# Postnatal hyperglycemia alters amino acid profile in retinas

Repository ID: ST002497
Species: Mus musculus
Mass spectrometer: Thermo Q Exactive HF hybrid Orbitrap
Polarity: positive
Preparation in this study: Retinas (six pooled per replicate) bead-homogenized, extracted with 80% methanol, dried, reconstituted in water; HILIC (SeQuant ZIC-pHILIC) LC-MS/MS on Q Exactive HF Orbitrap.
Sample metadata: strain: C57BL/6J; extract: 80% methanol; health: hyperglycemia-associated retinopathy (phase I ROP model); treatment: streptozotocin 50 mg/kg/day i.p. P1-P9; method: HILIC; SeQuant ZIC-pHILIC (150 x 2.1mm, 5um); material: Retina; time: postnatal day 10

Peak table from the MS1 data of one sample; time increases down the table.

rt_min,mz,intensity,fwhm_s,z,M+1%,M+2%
7.75,78.2669,4.9e4,22,-,-,-
7.77,160.0968,2.5e5,19,-,-,-
7.77,353.4236,1.1e5,25,-,-,-
7.77,106.0867,1.0e5,13,-,-,-
7.77,70.0658,7.5e4,15,-,-,-
7.77,100.5291,6.3e4,37,-,-,-
7.77,279.2508,6.0e4,13,-,-,-
7.80,373.0611,1.5e5,19,-,-,-
7.80,238.0988,6.8e4,23,-,-,-
7.82,575.1245,3.0e5,15,-,-,-
7.82,479.1494,2.2e5,10,-,-,-
7.82,130.0863,1.5e5,30,-,-,-
7.82,69.0705,1.5e5,18,-,-,-
7.85,138.1155,3.7e5,16,-,-,-
7.85,320.1810,3.4e5,12,-,-,-
7.85,502.1571,2.6e5,18,-,-,-
7.85,140.0680,1.5e5,18,-,-,-
7.85,118.4398,1.5e5,15,-,-,-
7.85,327.1984,1.4e5,6,-,-,-
7.85,234.1444,1.4e5,15,-,-,-
7.85,227.1385,1.0e5,17,-,-,-
7.87,172.0601,4.6e5,15,-,-,-
7.87,211.0685,3.8e5,15,-,-,-
7.87,313.0512,1.9e5,9,-,-,-
7.87,118.4419,1.7e5,10,-,-,-
7.87,218.1382,1.7e5,17,-,-,-
7.87,292.0666,1.1e5,18,-,-,-
7.89,119.0659,3.6e5,9,-,-,-
7.89,137.0752,2.2e5,9,-,-,-
7.89,117.7320,1.9e5,17,-,-,-
7.89,159.0273,1.6e5,13,-,-,-
7.89,204.1762,1.1e5,9,-,-,-
7.89,269.1688,9.8e4,6,-,-,-
7.89,904.7732,9.0e4,12,-,-,-
7.89,333.0989,9.0e4,18,-,-,-
7.89,86.0827,8.1e4,12,-,-,-
7.92,132.1298,2.3e5,8,-,-,-
7.92,114.0918,2.1e5,10,-,-,-
7.92,222.8053,1.5e5,12,-,-,-
7.92,88.0914,1.3e5,6,-,-,-
7.92,343.1891,7.7e4,12,-,-,-
7.92,86.1116,7.6e4,9,-,-,-
7.92,226.1918,6.1e4,17,-,-,-
7.92,365.2276,6.0e4,11,-,-,-
7.92,91.1074,5.8e4,17,-,-,-
7.92,180.1591,5.4e4,22,-,-,-
7.92,291.1602,5.2e4,9,-,-,-
7.94,418.1386,4.0e5,12,-,-,-
7.94,201.0866,2.3e5,18,-,-,-
7.94,117.7343,1.8e5,17,-,-,-
7.94,248.0782,1.3e5,12,-,-,-
7.94,248.2205,1.2e5,15,-,-,-
7.94,424.1523,6.2e4,12,-,-,-
7.97,119.1132,2.6e5,11,-,-,-
7.97,280.1385,1.8e5,17,-,-,-
7.97,278.6123,1.6e5,25,-,-,-
7.97,338.1373,1.2e5,9,-,-,-
7.97,393.1763,1.2e5,9,-,-,-
7.97,114.0553,8.7e4,19,-,-,-
7.97,186.9349,5.9e4,18,-,-,-
7.99,205.1494,4.9e5,6,-,-,-
7.99,205.0430,3.9e5,9,-,-,-
7.99,106.0502,2.3e5,13,-,-,-
7.99,495.1594,1.9e5,11,-,-,-
7.99,188.0234,1.7e5,7,-,-,-
7.99,194.0217,9.5e4,21,-,-,-
7.99,876.1186,9.5e4,9,-,-,-
7.99,227.0634,8.6e4,14,-,-,-
7.99,172.1160,7.6e4,18,-,-,-
7.99,419.3148,5.3e4,20,-,-,-
7.99,192.0238,5.1e4,12,-,-,-
7.99,89.0731,5.1e4,13,-,-,-
7.99,471.2061,4.4e4,8,-,-,-
7.99,246.1080,4.3e4,14,-,-,-
7.99,500.7514,4.2e4,14,-,-,-
8.02,203.1387,3.7e5,17,-,-,-
8.02,93.0452,8.8e4,17,-,-,-
8.02,193.0946,6.9e4,27,-,-,-
8.02,174.1121,4.2e4,16,-,-,-
8.04,139.0796,1.9e5,17,-,-,-
8.04,133.0594,1.5e5,11,-,-,-
8.04,118.0404,1.2e5,8,-,-,-
8.04,174.1235,5.0e4,6,-,-,-
8.04,104.0726,4.1e4,12,-,-,-
8.08,431.1686,3.4e5,17,-,-,-
8.08,170.0598,2.8e5,14,-,-,-
8.08,121.0398,2.7e5,14,-,-,-
8.08,129.1022,2.4e5,17,-,-,-
8.08,175.0711,2.1e5,16,-,-,-
8.08,234.0868,1.7e5,4,-,-,-
8.08,148.0427,1.7e5,7,-,-,-
8.08,130.0651,1.5e5,18,-,-,-
8.08,361.1454,1.5e5,14,-,-,-
8.08,107.0658,1.3e5,12,-,-,-
8.08,157.0712,1.2e5,14,-,-,-
8.08,140.0471,9.0e4,14,-,-,-
8.08,206.1534,8.0e4,15,-,-,-
8.08,160.0754,7.9e4,12,-,-,-
8.08,172.0399,5.3e4,17,-,-,-
8.08,91.0403,5.1e4,17,-,-,-
